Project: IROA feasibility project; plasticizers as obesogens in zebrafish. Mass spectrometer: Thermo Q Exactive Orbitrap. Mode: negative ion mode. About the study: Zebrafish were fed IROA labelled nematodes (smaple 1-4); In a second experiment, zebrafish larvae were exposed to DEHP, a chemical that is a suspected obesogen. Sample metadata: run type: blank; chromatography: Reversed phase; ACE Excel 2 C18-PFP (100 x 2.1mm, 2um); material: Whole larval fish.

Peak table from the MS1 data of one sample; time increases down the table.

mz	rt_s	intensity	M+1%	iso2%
203.093	451	1.3e4	-	-
146.939	451	8.2e4	-	-
104.954	451	4.2e4	-	-
244.130	452	1.4e4	-	-
214.082	452	2.6e4	-	-
219.893	452	1.3e4	-	-
231.087	452	4.3e4	-	-
169.051	453	3.0e4	-	-
225.038	453	1.7e4	-	-
112.989	453	3.0e4	-	-
88.966	453	1.6e4	-	-
125.061	453	1.4e4	-	-
190.928	453	9.2e4	-	-
89.991	453	8.7e4	-	-
180.900	453	1.5e4	-	-
98.024	453	6.5e4	-	-
286.152	453	2.3e4	-	-
363.235	453	1.6e4	-	-
109.041	454	1.1e5	-	-
203.056	454	1.3e4	-	-
175.959	454	5.9e4	-	-
96.960	455	3.9e4	-	-
172.097	455	3.0e4	-	-
232.915	455	2.2e4	-	-
316.946	455	1.6e4	-	-
131.071	455	3.0e4	-	-
245.103	456	4.6e4	14	-
89.010	456	1.6e4	-	-
263.113	457	1.6e4	-	-
310.930	457	4.0e4	-	-
275.149	457	1.3e4	-	-
95.025	457	4.3e4	-	-
378.919	457	2.0e4	-	-
270.145	458	2.7e4	-	-
262.128	458	2.6e4	-	-
92.025	458	6.6e4	-	-
248.960	458	5.5e4	-	-
152.978	458	4.8e4	-	-
129.976	458	2.9e4	-	-
197.963	458	1.8e4	-	-
122.036	458	1.1e5	-	-
92.007	458	6.9e4	-	-
134.036	458	4.7e4	-	-
187.061	458	3.7e4	-	-
95.025	458	3.5e4	-	-
131.036	458	2.5e4	-	-
130.041	458	2.4e4	-	-
132.057	458	2.1e4	-	-
118.041	458	2.0e4	-	-
161.046	458	1.9e4	-	-
184.072	458	1.5e4	-	-
184.036	458	1.4e4	-	-
152.047	458	1.2e5	-	-
342.076	458	5.5e4	-	-
124.051	458	5.3e4	-	-
155.046	458	4.3e4	-	-
291.079	458	2.8e4	-	-
404.047	458	1.9e4	-	-
176.046	458	1.5e4	-	-
150.067	458	1.5e4	-	-
178.062	458	1.5e4	-	-
129.056	458	1.5e4	-	-
157.062	458	1.5e4	-	-
185.057	458	1.4e4	-	-
133.041	458	1.3e4	-	-
264.059	459	1.2e5	19	32
336.060	459	1.1e5	25	-
166.062	459	3.7e4	-	-
163.063	459	3.3e4	-	-
231.087	459	3.1e4	-	-
154.062	459	3.1e4	-	-
156.041	459	2.5e4	-	-
273.083	459	2.2e4	-	-
170.057	459	2.1e4	-	-
215.092	459	1.8e4	-	-
201.968	459	1.7e4	-	-
288.120	459	1.5e4	-	-
162.031	459	1.4e4	-	-
505.180	459	9.5e4	26	-
273.097	459	4.0e4	-	-
666.283	459	3.3e4	26	-
117.019	459	3.2e4	-	-
673.304	459	2.7e4	-	-
210.973	459	2.4e4	-	-
318.079	459	2.2e4	-	-
412.203	459	2.0e4	-	-
504.179	459	1.8e4	-	-
259.082	459	1.6e4	-	-
233.103	459	1.5e4	-	-
155.071	459	1.5e4	-	-
187.036	459	1.5e4	-	-
352.032	459	1.4e4	-	-
742.294	459	1.4e4	-	-
368.058	459	1.4e4	-	-
215.116	459	1.3e5	-	-
242.078	459	8.7e4	-	-
252.107	459	7.7e4	22	-
259.119	459	7.0e4	-	-
116.050	459	6.2e4	-	-
181.014	459	5.7e4	-	-
680.317	459	5.4e4	-	-
140.047	459	5.2e4	-	-
97.040	459	4.6e4	-	-
682.316	459	4.0e4	-	-
133.014	459	3.8e4	-	-
334.079	459	3.2e4	-	-
497.160	459	2.9e4	-	-
672.302	459	2.9e4	-	-
243.087	459	2.8e4	-	-
503.176	459	2.6e4	-	-
94.980	459	2.4e4	-	-
501.169	459	2.0e4	-	-
304.077	459	2.0e4	-	-
228.099	459	1.9e4	-	-
228.083	459	1.8e4	-	-
326.060	459	1.7e4	-	-
173.082	459	1.6e4	-	-
124.077	459	1.2e5	-	-
513.198	459	1.2e5	-	-
442.205	459	1.0e5	-	-
212.113	459	8.0e4	-	-
116.035	459	7.4e4	-	-
132.995	459	7.2e4	-	-
252.093	459	6.2e4	-	-
112.999	459	5.6e4	-	-
230.114	459	2.8e4	-	-
244.074	459	2.8e4	-	-
76.030	459	2.7e4	-	-
169.126	459	2.5e4	-	-
418.209	459	2.4e4	39	-
152.099	459	2.4e4	-	-
185.082	459	2.3e4	-	-
271.141	459	2.0e4	-	-
440.191	459	1.7e4	-	-
450.226	460	1.4e5	-	-
281.103	460	1.4e5	-	-
220.939	460	1.3e5	-	-
511.198	460	7.1e4	41	-
674.298	460	6.7e4	14	-
326.096	460	5.0e4	-	-
312.096	460	4.6e4	-	-
148.052	460	4.4e4	-	-
214.445	460	4.3e4	-	-
164.047	460	4.2e4	-	-
121.040	460	3.4e4	-	-
688.338	460	3.4e4	-	-
175.062	460	2.8e4	-	-
427.239	460	2.7e4	-	-
217.072	460	2.3e4	-	-
116.025	460	2.3e4	-	-
128.980	460	2.1e4	-	-
193.073	460	2.0e4	-	-
191.057	460	1.9e4	-	-
459.184	460	1.7e4	-	-
215.001	460	1.6e4	-	-
573.165	460	1.6e4	-	-
459.258	460	8.1e4	-	-
280.107	460	7.0e4	-	-
213.789	460	4.0e4	-	-
126.031	460	3.9e4	-	-
473.221	460	3.9e4	-	-
310.108	460	3.6e4	-	-
481.239	460	3.6e4	-	-
194.056	460	3.2e4	-	-
120.057	460	3.0e4	-	-
179.057	460	2.9e4	-	-
236.102	460	2.8e4	-	-
258.109	460	2.6e4	-	-
360.049	460	2.5e4	-	-
271.073	460	2.4e4	-	-
681.320	460	2.4e4	-	-
142.014	460	2.2e4	-	-
287.114	460	2.1e4	-	-
161.082	460	2.0e4	-	-
131.999	460	1.9e4	-	-
189.077	460	1.9e4	-	-
241.072	460	1.8e4	-	-
229.071	460	1.7e4	-	-
173.057	460	1.6e4	-	-
298.079	460	1.5e4	-	-
911.405	460	1.5e4	-	-
519.216	460	6.7e4	-	-
312.116	460	3.0e4	-	-
302.089	460	2.7e4	-	-
343.075	460	2.7e4	-	-
124.028	460	2.5e4	-	-
244.130	460	2.3e4	-	-
212.104	460	1.5e4	-	-
249.093	460	1.4e4	-	-
328.100	460	1.4e4	-	-
127.051	460	6.5e4	-	-
412.064	460	4.8e4	-	-
107.036	460	3.5e4	-	-
334.047	460	2.6e4	-	-
581.184	460	2.5e4	-	-
388.067	460	2.3e4	-	-
509.186	460	1.6e4	-	-
149.047	460	1.6e4	-	-
151.063	460	1.4e4	-	-
128.010	460	1.4e4	-	-
350.093	461	1.1e5	-	-
299.097	461	4.9e4	-	-
97.004	461	4.9e4	-	-
119.947	461	3.0e4	-	-
340.066	461	2.1e4	-	-
167.057	461	1.3e4	-	-
123.056	461	1.6e4	-	-
418.081	461	1.8e4	-	-
90.998	461	1.8e4	-	-
245.103	461	6.7e4	15	-
197.963	461	1.8e4	-	-
232.980	461	1.3e4	-	-
103.014	462	3.4e4	-	-
171.066	462	2.2e4	-	-
215.057	462	1.5e4	-	-
172.940	462	2.8e4	-	-
84.028	462	1.6e4	-	-
136.932	462	1.4e4	-	-
92.025	463	6.0e4	-	-
127.040	463	3.1e4	-	-
262.128	463	2.9e4	-	-
270.145	463	4.4e4	-	-
328.162	463	2.3e4	-	-
320.144	463	1.3e4	-	-
290.135	464	1.0e5	19	-
358.123	464	1.8e4	-	-
372.902	464	1.6e4	-	-
226.119	464	6.9e4	-	-
366.138	464	3.9e4	-	-
95.025	464	3.7e4	-	-
218.101	464	3.6e4	17	-
201.077	464	3.8e4	-	-
297.148	464	1.8e4	-	-
88.965	465	1.3e4	-	-
88.983	465	1.5e4	-	-
218.946	466	5.1e4	-	-
89.991	466	7.2e4	-	-
240.928	466	2.5e4	-	-
92.025	467	5.9e4	-	-
95.025	467	4.0e4	-	-
91.030	467	1.7e4	-	-
98.035	467	1.5e4	-	-
131.071	468	3.5e4	-	-
92.025	468	5.0e4	-	-
316.100	469	3.8e4	21	-
256.129	469	1.7e4	-	-
219.893	469	1.5e4	-	-
217.095	469	1.3e4	-	-
324.117	469	8.2e4	-	-
225.116	469	6.4e4	-	-
112.999	469	5.1e4	-	-
292.106	469	2.8e4	-	-
302.135	469	2.7e4	-	-
386.088	469	2.4e4	-	-
294.104	469	1.9e4	-	-
392.105	469	1.5e4	-	-
107.044	469	1.4e4	-	-
203.056	470	1.7e4	-	-
92.025	470	5.2e4	-	-
99.020	470	4.0e4	-	-
201.077	470	3.9e4	-	-
203.092	471	1.8e4	-	-
143.071	471	1.3e4	-	-
181.048	472	2.6e4	-	-
102.949	473	1.4e4	-	-
160.842	474	3.6e4	-	-
180.900	474	1.4e4	-	-
169.051	474	3.7e4	-	-
162.839	474	3.6e4	-	-
125.061	474	3.1e4	-	-
137.024	476	6.3e4	-	-
320.095	476	1.5e4	17	-
252.107	477	9.7e4	17	-
188.994	477	1.8e4	-	-
127.077	477	5.5e4	5	-
171.066	477	3.7e4	-	-
328.111	477	2.6e4	-	-
259.121	477	1.9e4	-	-
290.135	477	1.9e4	-	-
214.119	477	1.7e4	-	-
91.030	477	1.3e4	-	-
92.025	477	4.2e4	-	-
92.007	478	6.5e4	-	-
98.024	478	3.7e4	-	-
72.992	479	5.1e4	-	-
258.110	479	1.3e4	-	-
316.946	480	2.2e4	-	-
215.056	480	1.4e4	-	-
304.914	481	5.0e4	-	-
185.027	481	4.6e4	-	-
103.003	481	1.4e4	-	-
246.096	481	1.4e4	-	-
254.114	481	2.5e4	-	-
226.928	481	1.5e4	-	-
215.092	482	3.7e4	13	-
185.082	482	2.4e4	-	-
159.066	482	1.3e5	11	-
92.025	482	4.0e4	-	-
289.129	482	1.7e4	-	-
233.006	482	1.6e4	-	-
232.914	482	2.2e4	-	-
310.930	483	4.8e4	-	-
453.246	483	1.4e4	-	-
92.007	484	6.8e4	-	-
168.145	484	1.3e4	-	-
238.931	484	1.4e4	-	-
378.919	485	2.4e4	-	-
90.998	485	2.0e4	-	-
331.139	485	1.6e4	-	-
243.087	485	1.6e4	-	-
248.960	486	5.7e4	-	-
280.967	486	2.6e4	-	-
176.952	486	1.6e4	-	-
72.992	486	4.3e4	-	-
92.025	486	4.0e4	-	-
129.976	486	4.0e4	-	-
96.960	486	3.9e4	-	-
112.989	486	3.3e4	-	-
78.958	486	1.7e4	-	-
348.953	486	1.7e4	-	-
170.943	487	2.1e4	-	-
154.974	487	1.7e4	-	-
164.102	487	4.1e4	-	-
269.103	487	1.5e4	-	-
127.076	487	1.0e5	8	-
171.066	487	8.5e4	-	-
332.095	487	6.2e4	24	-
239.055	487	3.0e4	-	-
263.102	487	2.5e4	-	-
416.048	487	1.9e4	-	-
201.077	487	1.9e4	-	-
346.047	487	1.5e4	-	-
402.082	487	1.5e4	-	-
144.992	487	1.3e4	-	-
340.113	487	1.2e5	-	-
271.121	487	1.2e5	-	-
348.058	487	7.8e4	22	-
529.182	487	5.1e4	25	-
203.092	487	5.0e4	-	-
174.112	487	3.9e4	-	-
159.066	487	3.2e4	-	-
330.082	487	3.0e4	-	-
483.214	487	2.7e4	-	-
300.084	487	2.3e4	-	-
172.096	487	2.2e4	-	-
318.130	487	2.0e4	-	-
490.230	487	1.9e4	-	-
521.161	487	1.5e4	-	-
305.161	487	1.4e4	-	-
259.118	487	1.3e4	-	-
437.210	487	1.4e5	36	10
254.078	487	1.3e5	-	-
499.253	487	1.2e5	-	-
452.242	487	1.2e5	-	-
491.235	487	1.1e5	26	-
181.126	487	8.2e4	-	-
124.077	487	6.5e4	-	-
276.060	487	6.2e4	21	34
179.111	487	5.2e4	-	-
224.112	487	4.3e4	-	-
256.074	487	4.2e4	15	-
308.102	487	4.1e4	-	-
116.050	487	3.8e4	-	-
254.113	487	3.7e4	-	-
521.231	487	3.6e4	-	-
513.215	487	3.1e4	-	-
227.114	487	3.1e4	-	-
157.051	487	2.1e4	-	-
187.061	487	2.1e4	-	-
716.314	487	2.1e4	-	-
246.096	487	2.1e4	-	-
459.193	487	2.0e4	27	-
310.097	487	1.7e4	-	-
451.239	487	1.5e4	-	-
324.095	487	1.4e4	-	-
346.077	487	1.4e4	-	-
242.114	487	1.3e4	-	-
98.070	487	1.3e4	-	-
284.078	488	1.2e5	18	29
475.229	488	1.0e5	-	-
467.210	488	9.8e4	19	-
264.094	488	8.6e4	-	-
444.226	488	7.1e4	-	-
537.198	488	5.2e4	-	-
354.076	488	4.3e4	-	-
424.065	488	3.8e4	-	-
311.097	488	3.2e4	-	-
535.197	488	2.9e4	50	-
152.100	488	2.3e4	-	-
372.050	488	2.1e4	-	-
322.106	488	2.1e4	-	-
498.250	488	2.1e4	-	-
257.103	488	2.0e4	-	-
718.318	488	1.8e4	-	-
216.088	488	1.8e4	-	-
710.297	488	1.7e4	-	-
193.073	488	1.7e4	-	-
303.144	488	1.6e4	-	-
161.046	488	1.5e4	-	-
287.113	488	1.5e4	-	-
